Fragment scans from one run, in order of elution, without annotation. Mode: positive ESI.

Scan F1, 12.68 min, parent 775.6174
775.619 [100.0]
772.539 [5.7]

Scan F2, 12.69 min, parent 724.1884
467.317 [100.0]
496.338 [96.0]
438.291 [94.9]
447.302 [92.0]
679.479 [84.6]
525.353 [68.6]
554.378 [67.4]
380.244 [65.1]
175.134 [57.7]
389.255 [50.9]
621.430 [50.3]
721.989 [48.0]
721.494 [46.3]
680.463 [45.7]

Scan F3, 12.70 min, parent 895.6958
895.696 [100.0]
284.269 [1.8]
283.272 [1.4]
309.280 [1.4]
310.284 [1.2]

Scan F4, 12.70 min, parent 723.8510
721.519 [100.0]
380.251 [92.5]
720.498 [92.5]
496.341 [91.2]
621.422 [90.5]
438.299 [85.7]
525.356 [81.0]
447.305 [68.0]
467.308 [62.6]
409.274 [57.1]
505.348 [56.4]
612.923 [55.8]

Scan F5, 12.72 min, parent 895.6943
895.695 [100.0]
283.267 [2.1]
309.282 [1.6]
310.290 [1.3]
284.270 [1.1]

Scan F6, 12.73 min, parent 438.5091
438.511 [100.0]
437.240 [98.4]
438.237 [11.8]

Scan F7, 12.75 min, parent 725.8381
725.838 [100.0]
467.313 [3.3]
438.293 [3.1]
409.276 [2.4]
389.256 [1.9]
621.425 [1.8]
679.462 [1.8]
447.301 [1.7]
496.340 [1.7]
309.284 [1.7]
380.247 [1.7]
467.817 [1.7]
409.769 [1.6]
583.407 [1.5]

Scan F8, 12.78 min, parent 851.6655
851.667 [100.0]
309.283 [1.1]
283.267 [0.9]

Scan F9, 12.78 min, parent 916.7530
309.282 [100.0]
310.285 [20.3]
916.753 [13.8]
311.289 [3.0]

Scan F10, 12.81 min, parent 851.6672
851.667 [100.0]
283.266 [1.1]
310.287 [0.8]
309.281 [0.7]

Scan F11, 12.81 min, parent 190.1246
145.090 [100.0]
160.077 [51.6]
174.093 [39.6]
161.086 [30.2]
146.061 [28.0]
190.124 [23.4]
148.075 [20.6]
134.064 [14.4]
173.083 [12.7]
146.092 [12.3]
133.054 [9.8]
175.096 [9.7]
122.060 [9.4]
147.070 [8.6]

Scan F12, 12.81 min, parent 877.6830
877.682 [100.0]
309.283 [2.2]
310.286 [1.7]

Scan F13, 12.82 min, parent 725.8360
725.837 [100.0]
525.359 [3.4]
554.372 [2.7]
438.294 [2.6]
467.314 [2.4]
409.271 [2.4]
496.343 [2.3]
447.298 [2.2]
679.461 [2.1]
409.766 [2.0]
244.170 [1.7]
351.229 [1.5]
186.127 [1.5]
496.838 [1.5]

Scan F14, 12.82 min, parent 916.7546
309.283 [100.0]
310.285 [23.5]
916.753 [12.3]
311.290 [5.7]
851.662 [2.0]

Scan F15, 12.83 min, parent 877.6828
877.683 [100.0]
309.283 [2.1]
310.285 [1.5]

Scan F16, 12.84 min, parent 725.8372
725.837 [100.0]
467.313 [4.1]
409.271 [3.4]
438.298 [2.2]
621.424 [1.9]
563.390 [1.9]
467.808 [1.8]
496.334 [1.7]
380.246 [1.7]
438.799 [1.7]
657.456 [1.6]
679.468 [1.5]
612.407 [1.5]
371.252 [1.4]

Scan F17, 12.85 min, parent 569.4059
569.407 [100.0]
567.394 [24.0]

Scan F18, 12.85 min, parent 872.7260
309.282 [100.0]
310.286 [20.4]
872.728 [9.6]
311.288 [2.7]

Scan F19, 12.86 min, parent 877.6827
877.682 [100.0]
309.282 [1.7]
310.286 [1.4]

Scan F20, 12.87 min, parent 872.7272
309.282 [100.0]
310.285 [20.0]
872.726 [12.5]
311.290 [2.4]

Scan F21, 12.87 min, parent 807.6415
807.640 [100.0]
805.529 [1.1]
806.053 [0.5]

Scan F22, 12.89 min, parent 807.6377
807.638 [100.0]
309.282 [0.5]

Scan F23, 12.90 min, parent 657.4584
657.460 [100.0]
655.443 [23.3]
655.945 [2.5]
310.286 [1.2]

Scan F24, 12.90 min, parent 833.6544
833.654 [100.0]
309.280 [1.0]
310.284 [0.8]

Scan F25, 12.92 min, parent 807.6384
807.638 [100.0]

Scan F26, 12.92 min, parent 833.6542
833.654 [100.0]
309.281 [0.8]
310.285 [0.7]

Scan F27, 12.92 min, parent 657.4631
657.461 [100.0]
655.445 [18.7]
135.004 [2.8]
294.185 [1.2]

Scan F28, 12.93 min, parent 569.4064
569.406 [100.0]
567.390 [24.9]
365.105 [2.7]
135.005 [2.0]
553.339 [1.7]
566.392 [1.6]

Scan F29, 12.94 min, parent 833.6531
833.653 [100.0]
309.281 [0.8]
310.285 [0.7]

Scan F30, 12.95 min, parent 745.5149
745.513 [100.0]
743.502 [12.6]
744.001 [2.2]
158.969 [2.2]
737.504 [2.2]
742.494 [2.2]
725.844 [1.9]
438.284 [1.9]
505.338 [1.9]
409.271 [1.8]
679.464 [1.7]
496.333 [1.7]
447.294 [1.3]
725.508 [1.3]

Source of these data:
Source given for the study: food metagenome
Instrument: maXis
Run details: method: C18 RP-UHPLC, positive mode, maXis Impact; extract: ethanol
Project: GFOP - Food - Plate8 normalLQ
